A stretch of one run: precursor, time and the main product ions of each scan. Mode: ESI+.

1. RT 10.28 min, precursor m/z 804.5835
120.953 191
148.981 193
169.164 152
174.011 164
200.109 191
229.145 145
236.993 147
276.135 147
291.236 228
354.229 147
521.311 177
530.967 164
561.430 161
580.630 133
685.995 134
692.438 168
800.495 149
800.611 150
801.621 133
802.594 154
802.633 210
804.589 999

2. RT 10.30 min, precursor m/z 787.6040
133.102 201
155.101 121
184.075 256
193.114 134
194.999 260
303.153 124
307.155 116
397.382 160
425.217 129
475.379 119
490.360 157
530.350 139
591.545 113
615.490 189
743.564 152
783.661 127
784.129 163
784.648 124
785.142 140
785.522 198
786.070 111
787.604 999

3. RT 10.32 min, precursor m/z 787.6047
124.087 100
137.095 143
158.964 71
162.979 93
184.071 175
379.335 72
406.264 65
489.360 139
491.363 72
493.391 66
523.210 64
611.506 63
615.480 78
637.997 70
722.582 65
783.605 116
783.873 64
785.116 73
785.543 172
785.587 170
785.656 71
787.609 999

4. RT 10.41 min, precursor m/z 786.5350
123.089 144
124.087 999
125.065 214
125.081 252
163.112 151
184.070 431
233.174 154
286.157 129
370.356 144
371.161 129
381.249 135
495.264 179
515.392 120
551.159 130
551.315 129
552.322 192
571.309 144
613.489 296
666.123 132
739.471 142
783.570 151
784.135 180

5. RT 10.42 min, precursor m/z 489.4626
109.085 175
143.988 187
151.081 86
155.108 81
159.077 93
162.034 95
195.040 98
271.757 95
340.183 55
342.170 87
347.192 124
397.989 109
449.389 52
451.789 78
487.315 69
487.417 80
487.451 426
489.458 999

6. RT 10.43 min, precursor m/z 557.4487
294.272 317
303.224 266
310.299 206
389.231 407
420.332 244
449.071 313
483.326 137
483.406 399
487.284 201
488.719 300
489.453 999
490.250 159
490.474 313
492.306 201
541.332 184
555.430 197
555.479 257

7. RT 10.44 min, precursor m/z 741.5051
117.066 143
159.016 76
163.119 81
207.104 64
217.103 64
221.119 77
262.144 63
263.256 67
277.137 58
336.074 70
336.134 82
392.179 60
413.171 75
476.244 58
521.448 72
544.377 70
600.512 109
603.535 70
641.435 60
697.485 60
738.418 79
741.509 999

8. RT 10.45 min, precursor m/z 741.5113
111.078 390
137.131 502
141.051 401
185.076 390
195.009 457
261.140 361
272.967 401
313.278 474
483.040 373
489.480 293
492.885 480
509.280 293
552.537 418
600.535 305
615.465 565
637.379 322
673.414 418
693.324 305
725.224 327
738.422 327
738.601 367
739.417 999

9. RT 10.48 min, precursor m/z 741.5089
121.093 40
145.057 34
169.108 35
195.005 121
207.145 54
239.234 40
262.224 35
306.170 37
372.080 37
408.188 34
421.373 35
480.349 43
576.518 46
608.986 37
666.459 39
666.754 37
711.412 44
738.407 44
739.396 40
739.528 51
739.585 64
741.505 999

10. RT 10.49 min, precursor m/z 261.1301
102.917 105
192.874 132
203.103 121
208.892 81
217.103 120
221.088 84
261.131 999

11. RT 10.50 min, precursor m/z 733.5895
141.085 130
147.042 181
147.079 85
158.985 84
273.218 89
281.136 92
317.209 87
321.195 85
335.220 254
433.300 356
434.307 176
457.269 94
460.318 81
477.295 83
483.042 105
663.545 84
688.449 92
729.549 86
730.424 98
730.554 242
731.573 87
733.592 999

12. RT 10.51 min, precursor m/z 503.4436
121.105 32
135.117 37
245.043 31
257.055 26
266.209 19
279.822 32
319.177 46
337.174 44
344.093 29
399.243 33
429.295 26
458.283 35
462.047 29
470.224 43
470.353 35
501.370 57
503.444 999

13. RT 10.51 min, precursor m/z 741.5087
96.089 49
123.114 49
155.067 53
253.198 48
254.203 50
269.101 50
329.179 54
332.258 48
389.234 44
406.301 52
491.437 45
505.461 50
506.455 54
516.271 51
540.365 55
563.383 48
674.436 46
687.159 65
710.375 45
738.424 61
739.004 65
741.502 999

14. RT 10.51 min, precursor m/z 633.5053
186.950 88
235.089 66
236.097 123
237.082 70
239.104 65
251.084 67
379.262 70
418.268 54
464.932 85
469.296 86
505.297 57
505.487 69
506.312 65
506.457 89
507.459 70
569.988 81
570.470 59
630.440 56
631.404 85
631.451 98
631.491 119
633.504 999

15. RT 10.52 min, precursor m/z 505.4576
115.961 78
119.947 47
135.972 28
174.992 33
175.033 33
191.004 38
315.079 23
317.216 18
421.126 19
446.372 29
447.300 32
459.266 18
471.434 27
499.537 16
503.281 53
503.455 124
505.458 999

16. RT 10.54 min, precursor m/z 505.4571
178.163 18
191.026 14
203.018 22
226.055 12
258.061 12
258.286 7
360.350 8
369.106 7
380.431 10
419.214 6
438.255 14
442.987 12
447.059 18
457.306 18
475.482 16
502.203 7
503.328 13
503.426 32
505.457 999

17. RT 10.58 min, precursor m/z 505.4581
133.967 30
135.115 42
148.992 19
157.023 37
186.110 63
190.886 43
264.271 23
371.237 21
421.948 46
453.226 31
503.266 28
503.448 67
505.456 999

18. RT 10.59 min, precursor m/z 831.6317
145.099 100
221.077 87
243.220 97
297.165 73
347.226 95
366.192 73
383.246 84
477.231 80
535.396 186
577.354 79
658.594 100
659.491 74
740.589 76
827.429 120
828.141 99
828.444 219
828.640 77
829.412 80
829.482 167
829.577 114
829.666 74
831.629 999

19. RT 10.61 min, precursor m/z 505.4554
96.043 113
115.968 154
169.031 125
196.053 159
289.111 143
341.794 42
370.081 65
399.238 40
403.220 102
405.214 51
419.235 117
457.271 91
458.281 85
503.279 185
505.459 999

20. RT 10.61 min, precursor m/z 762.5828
101.076 119
117.960 167
189.154 126
336.212 251
380.201 200
419.260 113
434.304 145
448.337 196
489.418 113
492.327 209
494.343 159
504.390 130
579.732 143
604.454 123
606.468 371
650.452 324
694.593 640
695.578 180
745.744 115
759.543 116
760.965 167
762.584 999

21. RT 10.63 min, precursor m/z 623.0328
165.096 90
233.096 105
274.932 108
288.943 160
351.954 156
393.965 297
394.954 98
413.955 106
414.958 168
455.985 167
475.993 263
477.987 309
538.420 93
540.009 999
541.005 138
558.005 93
588.606 101
602.031 129
619.563 128
620.364 126
621.420 124
623.030 760

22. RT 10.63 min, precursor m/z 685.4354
149.130 156
318.169 120
373.266 98
401.175 123
402.335 91
411.361 104
433.457 84
457.329 81
542.414 118
585.461 78
603.958 102
621.419 77
624.639 81
641.430 79
646.476 117
653.584 77
677.436 115
681.501 175
682.488 104
682.613 94
683.526 157
685.430 999

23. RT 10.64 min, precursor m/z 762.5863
234.142 148
313.268 133
359.228 143
392.286 157
426.103 126
445.455 148
494.342 288
495.369 129
538.343 243
588.514 165
604.452 220
606.468 250
607.476 135
650.460 626
651.459 157
694.557 139
694.604 487
695.599 232
759.452 125
759.556 185
760.705 129
762.590 999

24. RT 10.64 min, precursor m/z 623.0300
115.967 123
208.975 130
209.070 89
255.946 87
285.957 94
289.940 161
290.924 125
292.937 106
393.983 306
395.960 101
412.972 95
413.987 382
414.963 92
415.967 119
455.989 285
457.004 104
475.989 191
477.995 213
540.010 507
541.017 135
558.016 361
623.027 999

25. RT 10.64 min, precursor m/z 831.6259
118.075 104
149.044 137
195.059 104
240.056 171
243.176 117
258.028 128
266.078 108
385.228 105
390.232 114
477.201 149
511.402 145
535.400 246
575.387 169
617.027 141
642.473 110
750.503 125
827.456 108
827.547 158
827.637 134
828.467 256
829.467 184
831.626 999

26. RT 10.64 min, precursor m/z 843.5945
131.044 123
158.979 129
245.229 127
252.115 151
275.234 113
321.159 103
367.241 115
371.156 141
427.233 103
489.463 146
494.258 117
543.390 127
622.927 144
721.950 115
754.456 105
800.618 110
812.661 105
840.387 118
840.487 141
841.449 166
841.480 180
843.607 999

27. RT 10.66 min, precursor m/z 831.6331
173.081 160
205.044 156
240.083 172
266.131 142
314.951 172
337.163 140
352.246 160
353.341 154
379.216 156
495.116 136
535.382 132
535.440 170
540.375 140
569.394 180
613.457 134
783.500 166
828.154 134
828.435 344
828.648 146
829.605 781
829.666 282
831.631 999

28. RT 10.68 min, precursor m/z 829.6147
115.112 125
117.066 113
167.117 156
209.110 113
228.076 140
230.152 127
238.949 136
265.075 177
265.099 156
289.183 117
296.114 133
317.207 135
319.233 116
329.052 158
545.385 116
573.384 250
670.508 143
690.652 136
701.492 119
826.447 298
827.453 217
829.610 999

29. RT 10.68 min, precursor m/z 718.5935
99.046 82
158.987 45
210.184 56
221.060 49
223.127 44
232.168 64
265.141 66
351.215 55
414.288 60
451.357 51
455.021 75
461.214 49
463.220 55
506.470 45
629.507 49
647.515 52
649.536 66
699.457 62
715.426 66
716.534 80
716.571 59
718.592 999

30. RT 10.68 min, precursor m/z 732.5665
150.130 150
179.095 167
260.096 128
319.214 229
321.232 197
322.132 128
355.120 145
432.338 132
433.304 999
434.310 581
435.341 145
437.204 190
440.316 160
532.307 122
606.465 156
649.946 130
669.547 128
687.169 226
729.409 209
729.560 284
730.483 224
732.574 587

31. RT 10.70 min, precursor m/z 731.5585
117.068 143
160.076 157
215.183 115
318.209 134
319.223 196
327.267 192
351.217 118
352.181 121
362.252 113
383.151 153
403.226 119
431.298 137
433.301 999
434.308 299
454.239 122
647.534 150
706.447 145
728.388 142
729.400 162
729.449 167
729.520 237
731.566 493

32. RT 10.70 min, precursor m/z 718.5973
95.083 136
171.011 63
321.194 49
422.211 59
443.292 50
461.219 75
465.314 90
465.402 58
505.450 59
589.469 59
599.546 86
615.507 54
626.006 48
701.554 60
703.945 72
714.668 54
715.409 47
715.487 71
715.620 73
716.526 47
716.611 63
718.593 999

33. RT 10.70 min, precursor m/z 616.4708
223.094 158
263.927 53
304.161 130
309.037 105
337.243 148
360.172 114
445.053 160
489.370 92
513.138 104
534.524 56
569.048 53
583.652 54
595.432 125
612.304 59
613.396 82
613.468 150
613.518 71
614.550 96
616.471 999

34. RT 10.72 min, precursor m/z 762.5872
184.072 93
271.252 68
316.120 98
318.210 75
336.212 73
349.234 184
372.260 75
418.258 88
433.303 255
474.380 67
538.328 103
606.495 94
607.485 78
650.458 266
650.492 211
651.479 119
652.482 78
691.643 75
759.569 131
760.552 81
760.609 79
762.582 999

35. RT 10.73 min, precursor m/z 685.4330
158.981 209
205.119 209
215.181 198
233.229 226
265.112 229
285.093 277
296.263 271
312.300 200
324.172 240
331.183 209
362.194 240
447.276 302
564.560 237
585.477 251
586.496 198
587.483 200
615.451 215
627.575 282
671.314 220
683.415 203
683.623 223
685.441 999

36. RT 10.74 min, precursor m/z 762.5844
184.074 92
236.101 95
307.123 89
349.229 221
355.220 91
364.212 92
433.307 107
434.305 210
445.331 95
493.339 102
494.341 323
495.359 140
560.372 91
604.436 107
650.462 419
651.429 100
651.468 115
690.642 115
759.483 105
759.569 137
760.558 330
762.593 999

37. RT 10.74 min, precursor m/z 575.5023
97.099 155
165.052 86
166.081 174
227.133 114
321.233 136
328.061 93
351.029 91
471.314 91
493.225 62
505.465 136
538.441 81
540.497 84
573.361 95
573.420 148
573.505 140
575.500 999

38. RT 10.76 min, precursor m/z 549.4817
115.959 153
148.982 166
173.007 117
281.094 130
384.331 175
423.049 82
467.984 128
546.361 78
546.478 105
547.379 63
547.488 110
549.485 999

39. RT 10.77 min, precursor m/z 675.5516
140.963 29
167.151 19
178.125 18
207.004 20
220.971 31
224.008 21
259.028 21
275.103 21
335.261 23
402.361 22
423.189 19
566.006 17
591.659 18
607.526 20
633.036 24
633.748 20
641.561 23
672.477 19
673.404 21
673.522 18
673.568 30
675.551 999

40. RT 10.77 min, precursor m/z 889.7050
163.002 65
251.248 93
255.147 80
265.131 59
385.187 62
413.187 61
440.939 86
463.358 70
517.255 85
549.231 73
562.251 79
617.534 80
618.501 61
675.272 62
691.628 88
757.012 75
757.377 89
832.871 66
852.043 77
887.560 73
887.647 87
889.706 999

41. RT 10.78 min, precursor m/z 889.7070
178.089 75
282.213 80
321.192 45
354.102 45
360.130 49
397.249 65
434.224 59
508.370 55
549.485 43
591.292 51
610.247 62
673.532 40
711.558 45
735.518 78
761.382 63
845.620 44
857.600 55
885.658 127
886.683 51
887.448 43
887.768 51
889.710 999

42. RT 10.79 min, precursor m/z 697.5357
233.039 45
239.170 45
260.233 40
264.237 37
278.146 53
280.273 47
315.296 43
337.206 39
395.004 40
398.289 37
443.316 60
448.317 35
497.356 48
575.513 69
576.505 85
579.537 59
597.482 117
616.014 36
694.625 37
695.482 45
695.641 40
697.531 999

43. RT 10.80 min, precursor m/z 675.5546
132.044 18
173.132 10
175.023 12
177.167 19
223.131 9
227.984 17
287.132 10
365.132 16
403.194 13
411.421 12
423.409 10
475.375 11
514.352 9
529.003 9
537.234 9
557.296 9
594.512 18
666.962 10
672.601 13
673.428 22
673.643 24
675.553 999

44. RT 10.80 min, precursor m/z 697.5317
178.127 86
180.067 83
193.117 114
202.045 49
221.112 68
233.083 100
247.243 82
337.265 82
496.248 49
540.259 55
576.511 136
577.524 85
591.476 61
598.476 96
623.016 80
629.462 86
631.286 54
653.460 69
662.522 52
694.384 60
695.279 48
697.531 999

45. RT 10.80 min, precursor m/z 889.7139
133.095 90
147.058 97
158.964 79
233.125 66
268.151 122
299.047 122
356.072 75
614.422 75
673.588 118
755.317 79
788.678 101
819.615 89
820.610 67
821.139 102
822.618 70
825.637 137
849.092 98
885.648 77
886.591 103
886.649 180
887.653 161
889.702 999

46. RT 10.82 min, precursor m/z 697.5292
149.096 639
161.051 436
198.123 360
199.013 511
207.034 337
210.043 442
226.956 587
263.234 808
265.150 500
277.227 442
341.319 395
487.453 436
571.514 337
576.526 459
597.491 511
630.395 685
633.548 645
644.599 442
694.490 540
695.483 999
695.556 500
695.593 453

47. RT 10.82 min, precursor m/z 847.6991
140.082 141
224.074 106
314.216 112
319.229 139
350.204 108
351.220 108
465.270 81
474.381 98
503.344 95
514.421 108
616.478 110
687.015 89
719.502 163
720.502 81
777.512 91
843.680 99
844.091 143
844.480 118
845.495 98
845.618 293
845.713 95
847.706 999

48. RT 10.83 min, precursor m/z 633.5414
101.074 75
142.947 47
145.095 56
224.875 38
233.070 56
301.222 45
315.237 47
323.311 32
345.334 33
359.180 60
365.247 20
495.353 25
517.176 29
517.611 39
566.425 50
630.089 65
630.456 29
630.485 24
631.381 27
631.450 48
633.539 999

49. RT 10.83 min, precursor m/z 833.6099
135.118 127
149.058 104
239.086 90
241.081 125
267.082 138
281.043 104
285.096 353
293.249 116
338.206 94
355.064 219
379.199 105
429.094 91
503.332 97
685.547 105
722.499 129
747.989 128
772.571 90
789.557 117
830.623 88
831.351 90
831.575 170
833.609 999

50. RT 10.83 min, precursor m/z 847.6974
180.119 66
207.118 70
243.099 92
252.027 73
259.126 97
263.123 74
398.172 65
435.230 86
481.388 64
594.426 61
607.427 89
611.028 70
697.567 81
719.507 156
775.528 116
785.633 83
844.065 73
844.509 111
845.435 79
845.512 65
845.661 88
847.710 999

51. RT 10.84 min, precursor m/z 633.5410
180.110 62
182.087 56
339.693 41
348.289 72
351.101 80
381.205 43
410.253 48
506.272 34
512.220 69
539.026 66
568.452 48
569.305 43
593.576 28
600.568 44
609.726 72
617.412 51
630.425 70
631.350 56
631.464 49
631.515 100
631.554 67
633.546 999

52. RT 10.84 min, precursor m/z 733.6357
151.079 52
165.090 58
181.048 72
183.053 69
233.154 60
239.109 57
296.102 53
337.089 52
343.217 47
345.168 53
396.988 52
419.132 63
460.279 63
589.674 76
619.428 49
665.317 57
697.986 56
731.423 47
731.559 197
731.654 92
731.708 71
733.630 999

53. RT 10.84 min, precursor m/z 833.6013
221.086 151
239.085 159
265.074 149
267.090 328
268.998 145
286.101 273
339.992 159
359.014 137
429.091 173
429.350 155
433.277 171
487.455 139
503.114 139
545.430 137
675.499 192
697.534 159
829.485 173
830.446 175
830.701 143
831.601 459
832.085 249
833.597 999

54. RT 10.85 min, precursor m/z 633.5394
133.984 51
233.079 50
246.880 45
253.110 44
267.132 43
294.284 49
333.129 38
339.047 47
348.250 46
372.112 50
392.208 49
394.218 43
479.265 42
517.003 34
586.400 40
589.971 37
611.373 41
630.487 37
630.591 37
631.411 40
631.494 38
633.549 999

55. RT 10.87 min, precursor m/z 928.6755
194.121 125
222.157 161
231.065 156
271.139 194
335.223 113
360.139 305
362.163 138
425.333 169
539.231 163
560.398 121
585.392 113
597.235 179
683.281 152
705.440 138
749.857 117
868.665 142
868.747 117
925.574 138
925.680 273
926.562 190
926.680 505
928.683 999

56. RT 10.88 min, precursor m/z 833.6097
174.073 135
221.081 318
249.067 144
258.010 153
265.068 157
267.046 150
267.085 493
285.091 269
286.105 181
305.163 189
316.154 139
445.382 144
506.313 149
716.511 157
721.487 158
774.596 204
818.282 135
830.634 155
831.451 144
831.606 751
831.804 176
833.611 999

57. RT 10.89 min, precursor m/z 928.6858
219.106 162
323.097 102
349.167 108
362.165 170
461.268 108
483.328 107
539.249 95
591.430 95
641.259 95
657.262 121
684.304 107
765.972 105
846.046 107
863.047 107
893.072 118
924.682 152
925.652 160
925.720 194
926.540 154
926.688 225
926.706 254
928.679 999

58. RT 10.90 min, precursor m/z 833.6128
117.074 71
217.059 90
221.090 176
222.093 75
224.099 92
234.134 73
249.074 78
250.084 88
267.089 126
308.267 81
378.273 93
452.767 70
603.305 73
705.060 81
721.489 66
753.006 77
762.610 66
766.467 74
809.017 102
830.152 68
831.602 175
833.612 999

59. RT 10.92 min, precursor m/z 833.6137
193.080 158
207.065 148
220.072 198
221.083 198
234.133 175
267.085 458
285.098 388
355.071 131
376.192 127
399.432 123
437.199 122
577.513 125
661.501 137
721.482 131
747.306 129
767.483 137
773.655 167
829.604 152
830.453 146
831.518 296
831.616 224
833.611 999

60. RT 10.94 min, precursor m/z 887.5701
190.908 30
227.062 27
259.134 31
405.179 33
481.825 35
515.236 29
517.271 27
547.252 31
575.262 45
589.112 42
592.269 28
593.273 55
593.399 27
716.172 36
720.606 36
737.001 32
820.640 28
824.604 31
827.539 60
829.555 45
855.529 30
887.567 999

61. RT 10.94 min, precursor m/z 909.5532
117.953 82
125.097 116
168.091 112
191.174 118
205.085 79
241.087 75
250.934 86
280.032 139
355.072 127
393.223 93
430.081 119
462.246 148
533.197 99
539.239 156
539.291 116
540.170 101
555.172 94
583.071 83
697.170 87
861.603 87
905.558 81
909.560 999

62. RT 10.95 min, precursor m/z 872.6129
139.068 761
215.155 552
249.162 533
288.268 599
293.212 637
347.174 637
350.127 590
350.215 713
383.217 580
488.338 713
539.275 485
588.355 476
589.330 495
597.720 999
601.451 495
618.432 675
735.573 713
744.955 657
745.564 770
830.651 761
869.623 590
870.672 476

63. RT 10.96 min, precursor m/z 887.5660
225.145 35
297.162 26
315.154 34
520.259 31
547.332 28
575.267 41
589.453 28
592.267 46
593.274 31
594.229 34
607.388 30
689.993 25
745.034 31
811.562 28
824.323 26
827.551 109
846.965 26
855.555 37
873.634 26
884.696 27
885.576 34
887.571 999

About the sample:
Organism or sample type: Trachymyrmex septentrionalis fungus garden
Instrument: maXis
Method: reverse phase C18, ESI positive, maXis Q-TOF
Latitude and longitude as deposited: 34.92 N, 79.35 W
Extract: dichloromethane-methanol 2:1
Material: fungus garden
Dataset: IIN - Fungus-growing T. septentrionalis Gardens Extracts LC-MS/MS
